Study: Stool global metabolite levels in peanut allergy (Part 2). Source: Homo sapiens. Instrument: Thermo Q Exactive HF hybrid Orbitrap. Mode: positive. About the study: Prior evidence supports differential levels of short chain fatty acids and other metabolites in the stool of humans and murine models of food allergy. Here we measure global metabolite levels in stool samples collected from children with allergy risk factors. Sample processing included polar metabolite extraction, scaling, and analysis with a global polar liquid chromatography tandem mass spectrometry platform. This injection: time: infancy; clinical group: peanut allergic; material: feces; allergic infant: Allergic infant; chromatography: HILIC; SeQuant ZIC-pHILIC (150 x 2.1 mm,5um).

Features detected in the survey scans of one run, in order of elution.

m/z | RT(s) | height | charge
253.1193 | 431 | 5.7e5 | -
89.1080 | 431 | 5.2e5 | -
263.1115 | 431 | 3.8e5 | -
239.1148 | 431 | 3.7e5 | -
164.0922 | 431 | 3.6e5 | -
206.1216 | 431 | 3.4e5 | -
164.0745 | 431 | 2.9e5 | -
158.0928 | 431 | 2.7e5 | -
167.0525 | 431 | 2.6e5 | -
212.1132 | 431 | 2.6e5 | -
204.1748 | 431 | 1.9e5 | -
329.1444 | 431 | 1.8e5 | -
131.0709 | 431 | 1.6e5 | -
363.1396 | 431 | 1.5e5 | -
241.1289 | 432 | 9.5e5 | -
280.1403 | 432 | 9.0e5 | 1
149.0813 | 432 | 5.0e5 | -
154.0728 | 432 | 4.8e5 | -
295.1588 | 432 | 4.4e5 | -
159.1134 | 432 | 4.3e5 | -
179.0822 | 432 | 2.8e5 | -
224.1149 | 432 | 2.8e5 | -
254.1317 | 432 | 2.5e5 | -
219.0973 | 432 | 2.4e5 | -
262.1278 | 432 | 1.9e5 | -
133.0973 | 432 | 1.7e5 | -
146.0816 | 432 | 1.7e5 | -
275.1024 | 432 | 1.6e5 | -
228.0875 | 432 | 1.6e5 | -
115.0872 | 433 | 6.7e5 | -
185.1218 | 433 | 5.6e5 | -
364.1633 | 433 | 5.3e5 | -
255.1351 | 433 | 5.1e5 | -
137.0165 | 433 | 4.3e5 | -
337.1624 | 433 | 3.5e5 | -
247.1495 | 433 | 3.3e5 | -
233.1508 | 433 | 2.8e5 | -
204.0872 | 433 | 2.4e5 | -
431.2134 | 433 | 2.0e5 | -
478.2421 | 433 | 1.7e5 | -
